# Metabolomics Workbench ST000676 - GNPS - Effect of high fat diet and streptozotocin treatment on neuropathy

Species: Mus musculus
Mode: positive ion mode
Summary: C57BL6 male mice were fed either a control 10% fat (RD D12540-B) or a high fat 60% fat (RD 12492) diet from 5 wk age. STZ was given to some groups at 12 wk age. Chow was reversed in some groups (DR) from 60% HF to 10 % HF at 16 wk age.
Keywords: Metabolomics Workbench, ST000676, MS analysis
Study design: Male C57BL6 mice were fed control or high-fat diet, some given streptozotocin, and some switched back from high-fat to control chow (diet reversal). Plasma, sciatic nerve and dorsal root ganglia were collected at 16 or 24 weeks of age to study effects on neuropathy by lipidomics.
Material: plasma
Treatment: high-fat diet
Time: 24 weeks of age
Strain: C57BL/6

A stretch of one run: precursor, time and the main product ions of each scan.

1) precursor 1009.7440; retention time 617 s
mass,abundance
927.7365,1.000
951.7343,0.040

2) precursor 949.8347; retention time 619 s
mass,abundance
287.2355,0.057
313.2628,0.054
337.2738,0.077
339.2849,0.124
340.2869,0.084
575.5021,0.249
576.5047,0.339
601.5181,0.322
602.5222,0.520
603.5336,0.253
604.5364,0.432
623.5005,0.107
624.5063,0.198
625.5181,0.168
626.5222,0.336
627.5348,0.465
628.5364,0.834
629.5516,0.075
630.5518,0.177
649.5173,0.210
650.5214,0.490
651.5314,0.159
652.5366,0.365
675.5348,0.082
676.5366,0.233
914.7706,0.093
932.7791,1.000
946.7606,0.116

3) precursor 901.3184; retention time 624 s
mass,abundance
203.1785,0.031
287.2386,0.042
288.2397,0.044
313.2752,0.036
314.2765,0.035
339.2907,0.032
340.2919,0.041
576.5074,0.056
577.5153,0.242
578.5205,0.620
579.5252,0.704
580.5281,0.224
596.8585,0.322
597.8594,0.198
599.4955,0.036
600.5063,0.127
601.5067,0.198
602.5161,0.080
603.5275,0.046
612.8811,0.195
613.8921,0.101
625.5155,0.039
626.5217,0.159
627.5250,0.232
628.5297,0.084
883.7624,0.189
884.7714,0.156
901.3204,1.000

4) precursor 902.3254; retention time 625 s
mass,abundance
577.5111,0.028
578.5227,0.069
579.5273,0.107
580.5297,0.080
581.5309,0.019
596.8614,0.037
597.8631,0.455
598.8685,0.038
601.5095,0.022
602.5137,0.022
603.5309,0.011
604.5297,0.010
612.8792,0.016
613.8921,0.234
614.8985,0.019
626.5164,0.015
627.5259,0.033
628.5265,0.032
884.7653,0.034
885.7679,0.014
902.3243,1.000

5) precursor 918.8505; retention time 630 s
mass,abundance
612.8848,0.144
613.8894,1.000
614.8940,0.487
615.8971,0.054
918.8596,0.034

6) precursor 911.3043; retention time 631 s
mass,abundance
605.8434,0.016
606.8483,0.160
607.8549,0.206
608.8608,0.178
609.8667,0.156
610.8713,0.113
611.8788,0.083
612.8855,0.050
613.8928,0.019
905.7596,0.013
911.3104,1.000

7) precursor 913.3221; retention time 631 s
mass,abundance
591.5299,0.009
607.8541,0.026
608.8607,0.268
609.8665,0.309
610.8740,0.260
611.8790,0.179
612.8858,0.111
613.8883,0.047
614.8980,0.007
913.3210,1.000

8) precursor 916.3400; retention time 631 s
mass,abundance
610.8738,0.110
611.8785,0.630
612.8855,0.607
613.8914,0.336
614.8942,0.050
913.4088,0.022
916.3394,1.000

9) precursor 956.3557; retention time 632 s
mass,abundance
674.5206,0.061
953.7204,0.033
956.3560,1.000

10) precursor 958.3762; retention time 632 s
mass,abundance
59.0634,0.036
102.1289,0.011
610.8658,0.007
611.8848,0.022
955.2825,0.006
955.3392,0.007
956.7772,0.006
958.3738,1.000

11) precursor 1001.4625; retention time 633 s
mass,abundance
102.0923,0.036
102.1275,1.000
103.1291,0.065
119.0299,0.053
333.2795,0.035
341.3005,0.045
367.3223,0.037
628.5612,0.048
653.5280,0.049
655.5746,0.275
655.5925,0.037
656.5760,0.136
656.5948,0.062
679.5455,0.138
680.5581,0.113
680.5769,0.088
699.5604,0.115
700.5145,0.038
919.2675,0.066
966.6823,0.075
984.8093,0.166

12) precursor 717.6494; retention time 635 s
mass,abundance
147.1167,0.021
161.1323,0.027
244.2145,0.022
329.2465,0.031
330.2506,0.027
369.3514,0.304
370.3554,0.961
371.3592,1.000
372.3614,0.443
395.3698,0.027
396.3708,0.037
700.6064,0.118

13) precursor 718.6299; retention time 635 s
mass,abundance
136.1225,0.042
149.1331,0.058
161.1333,0.041
184.0733,0.073
189.1668,0.042
203.1787,0.050
204.1811,0.059
215.1812,0.051
248.2433,0.054
259.2414,0.040
261.2593,0.041
262.2568,0.051
311.2517,0.045
329.2519,0.084
330.2510,0.176
331.2578,0.085
369.3495,0.241
370.3551,0.715
371.3591,1.000
372.3650,0.824
373.3663,0.327
395.3629,0.067
396.3721,0.143
397.3724,0.069
603.5365,0.043
611.2523,0.039
616.1791,0.045
701.6121,0.366

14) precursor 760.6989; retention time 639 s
mass,abundance
88.0765,0.121
88.1124,0.823
184.0726,1.000
185.0751,0.077

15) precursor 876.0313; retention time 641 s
mass,abundance
575.5023,0.239
576.5067,0.130
577.5180,1.000
578.5192,0.113
579.5336,0.167
601.5212,0.074
602.5213,0.135
603.5329,0.679
858.7646,0.026
859.7780,0.035

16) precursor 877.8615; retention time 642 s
mass,abundance
265.2528,0.022
575.5040,0.169
576.5066,0.313
577.5187,0.662
578.5211,1.000
579.5344,0.144
580.5374,0.269
603.5347,0.485
604.5383,0.870
606.5526,0.039
860.7791,0.093
875.0015,0.040

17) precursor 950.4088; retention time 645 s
mass,abundance
612.8863,0.017
613.8895,0.153
614.8925,0.014
644.9441,0.027
645.9471,0.349
646.9523,0.029
950.4096,1.000

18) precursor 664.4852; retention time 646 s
mass,abundance
259.2348,0.020
369.3523,1.000
496.2754,0.036
552.3342,0.080
607.3821,0.031
608.4017,0.146
629.5283,0.219
647.5348,0.032
647.6399,0.032
664.4772,0.113

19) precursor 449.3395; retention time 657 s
mass,abundance
59.0633,0.484
102.1280,0.013
171.1520,0.015
232.9764,0.023
367.2484,0.029
449.3398,1.000

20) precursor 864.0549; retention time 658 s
mass,abundance
562.5297,0.040
563.5393,0.511
564.5419,1.000
565.5562,0.052
566.5570,0.111
578.5239,0.043
589.5527,0.065
590.5579,0.166
591.5677,0.024
592.5723,0.031
603.5344,0.066
604.5388,0.146
846.8035,0.187

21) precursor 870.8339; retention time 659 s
mass,abundance
579.5331,0.016
580.5372,0.096
581.5396,0.245
582.5433,0.333
583.5446,0.233
870.8286,1.000

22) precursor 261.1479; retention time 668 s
mass,abundance
81.0756,0.243
93.0704,0.130
98.9757,0.792
141.0094,0.120
142.0341,0.563
156.9698,0.254
160.0041,0.342
160.0287,0.171
200.9990,0.574
201.0567,0.575
226.1362,0.406
226.1542,0.305
242.9735,1.000
244.1064,0.527
244.1395,0.739
244.1693,0.106

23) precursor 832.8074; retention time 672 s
mass,abundance
503.4819,0.008
531.5123,0.036
533.5275,0.145
535.5438,0.355
559.5446,0.264
561.5601,0.201
587.5731,0.009
649.5178,0.026
773.5071,0.028
815.7783,0.016
815.8255,0.008
832.8098,1.000

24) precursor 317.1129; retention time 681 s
mass,abundance
88.1140,0.024
88.1235,0.013
102.0932,0.023
128.9576,0.064
155.0753,0.040
158.9625,0.012
210.9927,0.007
233.1436,0.007
248.9594,0.015
248.9761,0.022
254.9780,0.007
256.9574,0.101
256.9747,0.022
258.2519,0.007
264.2435,0.030
282.2535,0.042
299.1484,0.040
300.2675,0.032
317.1165,1.000

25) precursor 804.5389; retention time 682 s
mass,abundance
184.0743,0.058
413.2667,1.000
414.2686,0.925
621.4850,0.214
621.5186,0.043
641.5649,0.021
743.4540,0.041
744.3565,0.103
744.4606,0.309
744.4905,0.039
745.4741,0.297
745.5276,0.087
802.0433,0.023

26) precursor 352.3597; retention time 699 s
mass,abundance
74.0974,1.000
279.0955,0.025
352.3570,0.893

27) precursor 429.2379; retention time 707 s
mass,abundance
88.1137,0.036
137.0969,0.054
149.0947,0.096
163.1114,0.229
165.0901,1.000
175.1088,0.065
177.0906,0.134
189.1265,0.032
191.1060,0.156
201.1273,0.058
205.1203,0.163
219.1384,0.111
233.1590,0.034
247.1699,0.038
289.2180,0.046
303.2351,0.047
317.2499,0.038
345.2783,0.060
371.1644,0.046
373.3111,0.031
383.3380,0.067
401.3400,0.108
411.3492,0.034
411.3616,0.036
429.2390,1.000

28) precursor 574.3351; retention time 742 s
mass,abundance
149.0226,0.388
205.0852,0.333
279.1588,1.000
296.1852,0.043
574.3370,0.066

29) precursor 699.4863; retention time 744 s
mass,abundance
429.2367,0.008
522.1553,0.010
579.5328,0.143
595.1703,0.022
601.5180,0.210
638.1571,0.008
639.1631,0.100
657.1773,0.010
699.4921,1.000
